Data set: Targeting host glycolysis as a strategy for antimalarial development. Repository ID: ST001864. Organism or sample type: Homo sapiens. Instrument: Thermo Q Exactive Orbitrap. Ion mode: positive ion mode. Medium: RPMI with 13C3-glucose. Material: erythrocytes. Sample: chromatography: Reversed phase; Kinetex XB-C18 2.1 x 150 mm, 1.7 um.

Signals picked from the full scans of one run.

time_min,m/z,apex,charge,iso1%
1.41,138.998,4.4e5,-,-
1.41,254.964,3.7e5,-,-
1.42,100.076,6.0e6,-,-
1.42,172.977,9.8e5,-,-
1.43,79.022,3.2e9,-,-
1.43,107.000,1.3e6,-,-
1.43,88.077,9.5e5,-,-
1.43,152.952,6.0e5,-,-
1.43,148.992,4.7e5,-,-
1.43,271.967,4.5e5,-,-
1.43,167.988,3.5e5,-,-
1.43,327.991,3.5e5,-,-
1.43,313.027,2.9e5,-,-
1.44,245.968,3.0e6,-,-
1.44,406.005,7.0e5,-,-
1.44,219.048,5.7e5,-,-
1.44,117.103,5.3e5,-,-
1.44,217.970,5.3e5,-,-
1.44,274.966,3.0e5,-,-
1.45,167.954,9.5e5,-,-
1.45,76.040,6.4e5,-,-
1.45,153.959,3.1e5,-,-
1.45,100.015,3.0e5,-,-
1.46,81.026,7.9e6,-,-
1.46,149.023,3.0e6,-,-
1.46,247.963,5.9e5,-,-
1.46,70.013,3.1e5,-,-
1.47,195.949,4.3e6,-,-
1.47,79.030,1.9e6,-,-
1.47,116.006,1.0e6,-,-
1.47,79.041,8.9e5,-,-
1.47,185.964,7.2e5,-,-
1.47,217.014,3.0e5,-,-
1.47,212.934,3.0e5,-,-
1.49,303.953,3.1e5,-,-
1.50,79.024,1.7e7,-,-
1.50,157.030,4.1e5,-,-
1.52,81.018,1.3e8,-,-
1.52,274.103,3.8e5,-,-
1.53,123.056,3.1e7,1,7
1.53,79.020,1.5e7,-,-
1.53,150.058,4.2e6,-,-
1.53,149.023,3.0e6,-,-
1.53,137.046,1.8e6,-,-
1.53,133.032,9.9e5,-,-
1.54,172.977,5.6e5,-,-
1.54,127.513,5.1e5,-,-
1.55,219.973,4.3e5,-,-
1.55,221.973,4.1e5,-,-
1.55,236.975,4.1e5,-,-
1.56,100.076,6.4e6,-,-
1.56,223.944,2.4e6,-,-
1.56,79.030,1.1e6,-,-
1.57,113.964,2.1e6,-,-
1.57,88.507,1.0e6,-,-
1.57,118.508,8.4e5,-,-
1.57,196.957,4.2e5,-,-
1.58,149.023,2.7e6,-,-
1.58,180.946,3.3e5,-,-
1.59,338.102,2.0e6,1,11
1.59,100.015,6.6e5,-,-
1.59,120.528,2.9e5,-,-
1.60,79.022,1.7e9,-,-
1.60,204.000,3.9e5,-,-
1.61,213.959,2.9e5,-,-
1.62,158.961,3.0e6,-,-
1.62,93.038,4.2e5,-,-
1.62,102.034,3.1e5,-,-
1.64,182.081,1.7e6,-,-
1.64,97.512,9.8e5,-,-
1.64,136.076,8.3e5,1,7
1.64,109.020,8.0e5,-,-
1.64,165.055,4.9e5,-,-
1.64,98.513,3.5e5,-,-
1.65,81.018,6.8e7,-,-
1.66,74.061,7.0e6,-,-
1.66,128.951,1.8e6,-,-
1.67,114.092,2.2e6,-,-
1.67,354.096,6.1e5,-,-
1.67,91.022,4.5e5,-,-
1.68,81.018,6.8e7,-,-
1.68,86.097,7.1e6,1,6
1.68,113.964,2.0e6,-,-
1.68,133.105,1.3e6,-,-
1.68,361.002,4.2e5,-,-
1.68,98.513,4.0e5,-,-
1.69,346.038,3.8e5,-,-
1.70,615.175,2.5e6,1,25
1.71,308.091,1.6e8,1,10
1.71,290.135,3.8e6,1,15
1.71,179.049,2.3e6,1,6
1.71,233.059,1.2e6,-,-
1.71,330.073,1.1e6,1,7
1.71,451.034,6.4e5,-,-
1.71,346.047,6.0e5,-,-
1.71,439.017,5.9e5,1,11
1.71,188.071,4.9e5,-,-
1.71,668.085,4.8e5,1,26
1.71,76.023,4.5e5,-,-
1.71,291.065,4.5e5,-,-
1.71,162.022,3.5e5,-,-
1.71,77.022,3.4e5,-,-
1.71,324.402,3.0e5,-,-
1.72,113.964,2.5e6,-,-
1.72,233.982,1.8e6,1,7
1.72,267.970,6.5e5,-,-
1.72,230.983,3.9e5,-,-
1.72,311.996,3.7e5,-,-
1.72,275.008,3.0e5,-,-
1.73,132.102,1.9e7,-,-
1.73,320.091,5.0e6,1,11
1.73,191.049,4.5e5,-,-
1.74,332.562,7.1e5,2,24
1.74,664.117,4.8e5,1,44
1.74,174.992,4.2e5,-,-
1.75,149.060,6.2e5,-,-
1.76,79.018,2.0e6,-,-
1.77,100.015,7.9e5,-,-
1.77,79.008,2.9e5,-,-
1.78,113.108,2.8e6,-,-
1.78,114.092,2.5e6,-,-
1.78,113.964,2.3e6,-,-
1.78,139.988,6.8e5,-,-
1.78,154.990,6.0e5,-,-
1.78,115.076,5.3e5,-,-
1.78,241.155,3.4e5,-,-
1.78,141.984,3.1e5,-,-
1.78,204.000,2.9e5,-,-
1.79,74.061,9.3e6,-,-
1.81,98.513,4.5e5,-,-
1.82,348.070,1.4e6,1,12
1.82,79.031,3.6e5,-,-
1.82,349.054,2.8e5,-,-
1.84,81.018,4.2e7,-,-
1.88,81.521,6.4e5,-,-
1.88,100.015,5.8e5,-,-
1.89,113.964,2.1e6,-,-
1.90,79.022,7.7e8,-,-
1.90,81.018,3.3e7,-,-
1.90,251.070,5.6e5,-,-
1.91,98.513,4.4e5,-,-
1.93,81.026,1.4e6,-,-
1.94,70.014,9.9e5,-,-
1.94,79.031,3.9e5,-,-
1.95,98.513,3.4e5,-,-
1.96,149.023,3.8e6,-,-
1.96,274.092,9.8e5,-,-
1.96,79.029,5.5e5,-,-
1.99,141.959,1.2e6,-,-
2.00,158.961,4.6e6,-,-
2.00,113.964,2.3e6,-,-
2.00,182.985,4.8e5,-,-
2.00,98.513,4.1e5,-,-
2.00,90.508,2.9e5,-,-
2.02,171.993,6.7e5,-,-
2.03,79.022,6.2e8,-,-
2.03,81.018,3.0e7,-,-
2.03,100.015,4.9e5,-,-
2.11,74.061,9.3e6,-,-
2.12,130.050,3.1e6,1,6
2.15,79.022,4.2e8,-,-
2.15,74.061,9.3e6,-,-
2.19,79.022,4.1e8,-,-
2.20,74.061,9.2e6,-,-
2.21,79.022,3.6e8,-,-
2.21,81.018,1.8e7,-,-
2.24,79.024,2.9e6,-,-
2.25,81.018,1.8e7,-,-
2.32,79.022,3.3e8,-,-
2.32,81.018,1.6e7,-,-
2.32,158.961,4.6e6,1,3
2.32,159.969,5.6e5,-,-
2.32,186.981,4.2e5,-,-
2.33,176.972,8.4e5,-,-
2.36,169.977,5.7e5,-,-
2.36,153.956,2.9e5,-,-
2.37,74.061,1.1e7,-,-
2.37,130.967,1.4e6,-,-
2.37,148.977,1.4e6,-,-
2.37,146.961,7.5e5,-,-
2.37,115.964,7.2e5,-,-
2.38,186.956,1.5e6,-,-
2.40,308.081,4.7e5,2,37
2.41,307.083,7.9e6,2,23
2.41,128.951,2.4e6,-,-
2.41,613.159,4.0e5,1,27
2.41,156.966,3.3e5,-,-
2.42,79.022,3.1e8,-,-
2.47,79.022,2.7e8,-,-
2.47,81.018,1.3e7,-,-
2.48,184.986,1.0e6,-,-
2.48,88.024,4.6e5,-,-
2.49,98.513,4.9e5,-,-
2.50,99.513,1.3e6,-,-
2.51,100.076,8.6e6,-,-
2.51,135.945,7.5e5,-,-
2.51,116.972,6.3e5,-,-
2.51,161.970,5.1e5,-,-
2.51,143.959,4.9e5,-,-
2.51,107.951,4.5e5,-,-
